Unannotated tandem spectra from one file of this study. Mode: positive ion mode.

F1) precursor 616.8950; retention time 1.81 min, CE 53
<mass_to_charge>122.9246 206.8866 235.0443 251.0308 253.0554 281.0499 282.0527 319.0056 337.0165 365.0113 366.0139 402.9691 448.9724 449.9758</mass_to_charge>
<height>0.14 0.04 0.15 0.38 0.27 0.97 0.05 0.18 0.04 1.00 0.04 0.05 0.55 0.03</height>

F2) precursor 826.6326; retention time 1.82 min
<mass_to_charge>656.7114 657.7120 658.7095 659.7116 660.7087 740.6727 741.6737 742.6711 743.6729 744.6686 824.6342 826.6324</mass_to_charge>
<height>1.00 0.24 0.68 0.11 0.16 0.99 0.31 0.81 0.12 0.19 0.75 0.62</height>

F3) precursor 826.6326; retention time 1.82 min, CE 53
<mass_to_charge>122.9246 124.9227 206.8861 208.8842 236.9048 237.9072 238.9037 251.0311 290.8472 292.8452 320.8661 321.8687 322.8647 404.8287 406.8262 458.7719 460.7686 488.7867 490.7878 574.7521</mass_to_charge>
<height>1.00 0.18 0.41 0.14 0.22 0.04 0.12 0.03 0.44 0.21 0.42 0.07 0.30 0.11 0.13 0.04 0.05 0.12 0.20 0.03</height>

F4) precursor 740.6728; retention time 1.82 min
<mass_to_charge>572.7499 573.7520 574.7480 575.7502 576.7461 656.7114 657.7120 658.7095 659.7116 660.7087 740.6727</mass_to_charge>
<height>1.00 0.18 0.61 0.08 0.15 0.96 0.23 0.65 0.11 0.15 0.95</height>

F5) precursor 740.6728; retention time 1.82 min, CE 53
<mass_to_charge>122.9245 206.8859 236.9050 251.0311 290.8473 320.8663 321.8682 336.8450 374.8088 404.8274 458.7708 488.7904</mass_to_charge>
<height>1.00 0.42 0.30 0.04 0.49 0.86 0.04 0.05 0.02 0.30 0.03 0.17</height>

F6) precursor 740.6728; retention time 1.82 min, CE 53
<mass_to_charge>122.9245 206.8858 236.9048 237.9060 251.0305 281.0496 290.8471 320.8661 321.8680 336.8449 404.8280 458.7711 488.7896</mass_to_charge>
<height>1.00 0.40 0.30 0.02 0.03 0.02 0.48 0.75 0.03 0.03 0.28 0.03 0.16</height>

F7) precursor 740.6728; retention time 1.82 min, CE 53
<mass_to_charge>122.9244 206.8857 236.9050 251.0304 281.0499 290.8472 320.8661 321.8683 336.8442 374.8069 404.8276 488.7876</mass_to_charge>
<height>1.00 0.37 0.26 0.08 0.02 0.51 0.78 0.04 0.04 0.02 0.28 0.15</height>

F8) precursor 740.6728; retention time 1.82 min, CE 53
<mass_to_charge>122.9245 206.8859 236.9051 251.0317 290.8472 320.8661 321.8692 336.8438 404.8279 458.7706 488.7882</mass_to_charge>
<height>1.00 0.45 0.29 0.02 0.52 0.82 0.04 0.04 0.32 0.03 0.17</height>

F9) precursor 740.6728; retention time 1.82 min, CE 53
<mass_to_charge>122.9245 206.8860 236.9046 251.0302 290.8472 320.8662 321.8688 336.8457 404.8279 458.7692 488.7888</mass_to_charge>
<height>1.00 0.39 0.26 0.04 0.46 0.79 0.04 0.03 0.29 0.03 0.13</height>

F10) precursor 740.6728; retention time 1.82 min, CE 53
<mass_to_charge>122.9244 206.8858 236.9049 251.0316 281.0499 290.8471 320.8661 321.8695 336.8439 374.8112 404.8273 458.7688 488.7888</mass_to_charge>
<height>1.00 0.37 0.31 0.05 0.04 0.46 0.74 0.02 0.07 0.03 0.30 0.03 0.14</height>

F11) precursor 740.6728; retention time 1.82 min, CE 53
<mass_to_charge>122.9245 206.8858 236.9048 251.0319 281.0479 290.8472 320.8661 321.8685 336.8448 374.8087 404.8277 458.7708 488.7892</mass_to_charge>
<height>1.00 0.42 0.29 0.03 0.03 0.54 0.90 0.04 0.03 0.03 0.33 0.03 0.18</height>

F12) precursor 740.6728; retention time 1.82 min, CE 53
<mass_to_charge>122.9245 206.8861 236.9051 251.0308 290.8474 320.8662 321.8687 336.8446 404.8282 488.7896</mass_to_charge>
<height>1.00 0.37 0.28 0.05 0.47 0.72 0.03 0.05 0.25 0.14</height>

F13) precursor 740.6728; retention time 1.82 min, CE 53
<mass_to_charge>122.9245 206.8860 236.9049 251.0315 290.8475 320.8665 321.8698 336.8443 404.8275 488.7896</mass_to_charge>
<height>1.00 0.40 0.30 0.03 0.53 0.82 0.03 0.05 0.31 0.17</height>

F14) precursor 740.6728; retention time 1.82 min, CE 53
<mass_to_charge>122.9245 206.8858 236.9049 251.0311 290.8474 320.8662 321.8680 336.8452 404.8279 458.7699 488.7882</mass_to_charge>
<height>1.00 0.35 0.29 0.04 0.42 0.70 0.03 0.02 0.25 0.02 0.14</height>

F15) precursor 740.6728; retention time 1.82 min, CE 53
<mass_to_charge>122.9245 206.8858 236.9050 251.0320 290.8470 320.8661 321.8694 336.8432 374.8095 404.8277 458.7726 488.7887</mass_to_charge>
<height>1.00 0.41 0.26 0.04 0.52 0.82 0.04 0.02 0.02 0.29 0.03 0.15</height>

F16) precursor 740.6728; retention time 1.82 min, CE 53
<mass_to_charge>122.9245 206.8860 236.9048 251.0298 290.8473 320.8661 321.8680 336.8445 404.8278 488.7892</mass_to_charge>
<height>1.00 0.41 0.29 0.06 0.52 0.76 0.04 0.03 0.28 0.16</height>

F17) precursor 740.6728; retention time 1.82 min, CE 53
<mass_to_charge>122.9245 206.8859 236.9048 251.0303 290.8472 320.8661 321.8695 336.8456 374.8093 404.8272 458.7714 488.7876</mass_to_charge>
<height>1.00 0.39 0.24 0.11 0.50 0.82 0.04 0.03 0.03 0.30 0.02 0.14</height>

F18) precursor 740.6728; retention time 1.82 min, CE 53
<mass_to_charge>122.9245 206.8857 236.9048 251.0304 290.8474 320.8660 321.8693 336.8437 404.8270 488.7891</mass_to_charge>
<height>1.00 0.40 0.28 0.04 0.45 0.75 0.03 0.03 0.26 0.14</height>

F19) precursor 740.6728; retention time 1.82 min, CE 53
<mass_to_charge>122.9245 206.8858 236.9049 251.0314 290.8473 320.8662 321.8671 374.8097 404.8273 458.7686 488.7889</mass_to_charge>
<height>1.00 0.41 0.28 0.04 0.56 0.87 0.04 0.03 0.30 0.02 0.17</height>

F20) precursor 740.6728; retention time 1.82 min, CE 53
<mass_to_charge>122.9245 206.8859 236.9050 290.8475 320.8664 321.8694 404.8282 488.7899</mass_to_charge>
<height>1.00 0.42 0.34 0.50 0.92 0.05 0.34 0.14</height>

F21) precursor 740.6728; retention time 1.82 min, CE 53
<mass_to_charge>122.9245 206.8859 236.9047 290.8473 320.8661 321.8676 336.8445 404.8280 458.7686 488.7881</mass_to_charge>
<height>1.00 0.39 0.27 0.49 0.78 0.03 0.02 0.29 0.03 0.14</height>

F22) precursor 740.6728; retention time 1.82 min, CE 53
<mass_to_charge>122.9245 206.8859 236.9050 290.8472 320.8665 321.8696 336.8434 404.8273 488.7896</mass_to_charge>
<height>1.00 0.40 0.29 0.49 0.81 0.05 0.03 0.30 0.13</height>

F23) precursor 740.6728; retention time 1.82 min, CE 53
<mass_to_charge>122.9245 206.8856 231.9896 236.9045 251.0303 290.8470 320.8660 321.8688 334.9910 336.8442 404.8279 488.7888</mass_to_charge>
<height>1.00 0.38 0.04 0.28 0.18 0.48 0.84 0.04 0.03 0.03 0.30 0.15</height>

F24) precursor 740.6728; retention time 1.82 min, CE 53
<mass_to_charge>122.9245 206.8859 236.9047 251.0305 290.8473 320.8661 321.8677 336.8437 374.8104 404.8275 488.7885</mass_to_charge>
<height>1.00 0.40 0.29 0.07 0.50 0.76 0.03 0.03 0.03 0.29 0.14</height>

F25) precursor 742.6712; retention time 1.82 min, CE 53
<mass_to_charge>122.9245 124.9224 206.8860 208.8839 236.9046 238.9029 251.0303 290.8473 292.8458 320.8661 321.8685 322.8644 336.8469 404.8261 406.8261 488.7909 490.7844</mass_to_charge>
<height>1.00 0.23 0.38 0.14 0.22 0.12 0.04 0.39 0.19 0.49 0.05 0.42 0.03 0.14 0.19 0.08 0.11</height>

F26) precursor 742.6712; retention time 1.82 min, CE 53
<mass_to_charge>122.9245 124.9226 206.8859 208.8842 236.9049 238.9032 290.8473 292.8452 320.8661 321.8665 322.8643 323.8669 404.8283 406.8252 458.7681 488.7883 490.7885</mass_to_charge>
<height>1.00 0.19 0.34 0.12 0.20 0.12 0.36 0.20 0.44 0.05 0.40 0.02 0.14 0.18 0.03 0.08 0.11</height>

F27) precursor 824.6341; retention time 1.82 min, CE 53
<mass_to_charge>122.9246 206.8859 236.9048 251.0300 290.8474 320.8662 374.8113 404.8277 458.7701 488.7891 572.7502</mass_to_charge>
<height>1.00 0.44 0.28 0.10 0.64 0.58 0.04 0.30 0.08 0.31 0.04</height>

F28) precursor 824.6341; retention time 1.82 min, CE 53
<mass_to_charge>122.9245 206.8859 236.9049 251.0305 290.8473 320.8663 321.8681 336.8450 374.8098 404.8277 458.7677 488.7895 572.7487</mass_to_charge>
<height>1.00 0.50 0.30 0.03 0.71 0.65 0.03 0.03 0.05 0.31 0.08 0.34 0.04</height>

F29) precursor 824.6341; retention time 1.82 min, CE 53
<mass_to_charge>122.9245 206.8860 236.9046 251.0317 290.8472 320.8663 321.8682 336.8461 374.8073 404.8271 458.7692 488.7893 572.7507</mass_to_charge>
<height>1.00 0.51 0.31 0.07 0.76 0.72 0.03 0.04 0.06 0.32 0.09 0.33 0.06</height>

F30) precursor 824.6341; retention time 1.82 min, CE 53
<mass_to_charge>122.9245 124.9230 206.8858 236.9047 251.0305 281.0500 290.8473 320.8662 321.8689 336.8428 374.8102 404.8278 458.7719 488.7888 542.7343 572.7533</mass_to_charge>
<height>1.00 0.03 0.46 0.29 0.08 0.05 0.67 0.65 0.03 0.06 0.05 0.32 0.07 0.35 0.02 0.06</height>
